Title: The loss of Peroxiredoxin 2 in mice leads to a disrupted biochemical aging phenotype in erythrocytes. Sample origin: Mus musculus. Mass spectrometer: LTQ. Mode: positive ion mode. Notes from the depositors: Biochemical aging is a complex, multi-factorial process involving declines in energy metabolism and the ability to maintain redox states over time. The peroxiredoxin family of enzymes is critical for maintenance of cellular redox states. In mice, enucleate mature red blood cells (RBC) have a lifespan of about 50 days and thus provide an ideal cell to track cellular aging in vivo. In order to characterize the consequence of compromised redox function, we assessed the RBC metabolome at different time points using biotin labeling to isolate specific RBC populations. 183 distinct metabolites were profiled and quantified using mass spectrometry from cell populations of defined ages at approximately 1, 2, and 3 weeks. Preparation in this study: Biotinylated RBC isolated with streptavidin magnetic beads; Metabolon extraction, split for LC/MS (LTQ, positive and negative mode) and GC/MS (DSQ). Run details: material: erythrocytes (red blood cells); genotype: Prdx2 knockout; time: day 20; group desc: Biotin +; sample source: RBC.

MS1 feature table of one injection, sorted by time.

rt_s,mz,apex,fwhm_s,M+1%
382,286.1,2.4e4,14,-
382,253.0,2.3e4,13,-
382,262.0,2.3e4,14,-
382,276.0,1.8e4,14,-
382,387.6,1.4e4,5,-
382,328.1,1.3e4,5,-
382,524.3,1.2e4,3,-
382,378.8,1.1e4,2,-
382,404.1,1.1e4,6,-
382,541.3,9.5e3,5,-
383,364.1,2.3e4,5,-
383,306.3,1.3e4,10,-
383,347.1,1.3e4,5,-
383,432.8,9.5e3,4,-
383,305.4,1.3e4,2,-
383,345.2,1.1e4,4,-
384,184.1,7.2e4,24,-
384,210.9,4.4e4,33,-
384,259.2,3.2e4,3,-
384,214.1,2.8e4,20,-
384,316.1,2.0e4,13,-
384,382.3,1.3e4,3,-
384,406.0,1.3e4,3,-
384,807.7,1.0e4,2,-
384,147.1,6.4e4,29,-
384,278.3,6.3e4,5,-
384,170.1,5.0e4,20,-
384,298.1,3.9e4,18,-
384,158.2,3.1e4,11,-
384,156.1,3.0e4,4,-
384,372.3,1.8e4,2,-
384,606.8,1.0e4,4,-
384,265.1,1.7e4,22,-
384,405.4,1.6e4,6,-
384,418.3,1.4e4,6,-
385,258.0,2.2e4,16,-
385,141.2,2.1e4,45,-
385,377.8,1.6e4,7,-
385,322.3,1.4e4,3,-
385,362.2,1.1e4,4,-
385,805.7,4.9e4,2,-
385,134.2,2.9e4,25,-
385,309.0,2.7e4,13,-
385,340.3,1.7e4,6,-
385,540.1,1.6e4,9,-
385,263.1,1.5e4,14,-
385,266.0,1.5e4,9,-
385,277.0,1.2e4,8,-
385,432.7,1.0e4,5,-
386,124.1,7.9e4,38,-
386,136.2,7.3e4,19,-
386,216.1,2.9e4,12,-
386,482.8,1.7e4,11,-
386,496.8,1.1e4,4,-
386,378.0,1.1e4,3,-
386,137.1,4.1e4,37,-
386,138.2,2.8e4,34,-
386,341.2,1.2e4,4,-
386,418.7,1.9e4,3,-
386,125.2,1.5e4,30,-
387,294.0,1.4e4,2,-
387,162.1,3.2e4,23,-
387,408.4,1.8e4,7,-
388,144.1,3.6e4,3,-
388,131.1,3.3e4,22,-
388,133.1,3.3e4,38,-
388,116.2,3.1e4,9,-
388,146.2,3.0e4,16,-
388,115.2,2.9e4,38,-
388,221.1,2.7e4,9,-
388,142.2,2.3e4,9,-
388,239.1,2.2e4,9,-
388,335.8,2.1e4,3,-
388,126.2,2.0e4,16,-
388,311.9,1.6e4,15,-
388,390.4,1.4e4,4,-
388,122.2,1.4e4,9,-
388,209.1,5.5e4,12,-
388,236.1,2.0e4,34,-
388,384.3,1.7e4,3,-
388,412.6,2.0e4,5,-
390,347.5,9.4e3,1,-
390,369.3,4.3e4,23,-
390,805.6,3.5e4,3,-
390,370.3,1.9e4,11,-
390,400.5,1.1e4,6,-
390,376.7,1.1e4,10,-
391,804.7,2.2e4,6,-
391,377.6,1.5e4,8,-
392,253.1,1.5e4,12,-
392,372.2,1.0e4,3,-
392,259.8,4.9e4,16,-
393,336.1,1.1e4,3,-
393,806.2,1.5e4,7,-
393,411.4,4.3e4,7,-
396,123.1,5.9e4,28,-
396,145.1,3.7e4,28,-
396,126.2,3.6e4,2,-
396,278.2,3.0e4,10,-
396,118.2,2.4e4,27,-
396,409.9,2.1e4,5,-
396,140.2,2.1e4,5,-
396,327.2,1.1e4,9,-
396,468.0,9.4e3,3,-
396,106.1,1.8e4,6,-
396,408.9,1.7e4,11,-
398,336.2,1.3e4,4,-
399,120.2,2.3e4,23,-
400,113.2,1.6e4,35,-
400,329.8,1.6e4,3,-
401,310.0,1.0e4,2,-
404,411.6,3.2e4,5,29
404,410.2,1.9e4,9,-
404,805.3,1.6e4,9,72
405,410.7,2.4e4,4,-
405,277.1,1.1e4,7,-
405,804.6,1.0e4,4,-
410,409.7,1.0e4,2,-
413,411.0,2.4e4,5,-
413,804.9,1.1e4,11,-
416,411.8,2.0e4,5,-
417,412.3,9.5e3,8,-
419,805.7,9.6e3,4,-
419,409.0,9.5e3,23,-
420,329.4,1.2e4,4,-
421,209.1,2.0e4,3,-
422,394.4,6.7e4,4,-
422,410.5,1.1e4,3,-
429,805.5,1.3e4,6,-
430,233.2,1.1e4,5,-
431,411.8,2.3e4,13,-
431,409.4,1.2e4,4,-
432,410.1,1.2e4,10,-
435,370.4,1.2e4,12,-
438,336.8,1.2e4,14,-
441,411.5,2.6e4,4,-
441,805.1,1.3e4,3,-
444,410.3,1.4e4,8,-
445,329.2,1.0e4,3,-
446,411.9,1.4e4,5,-
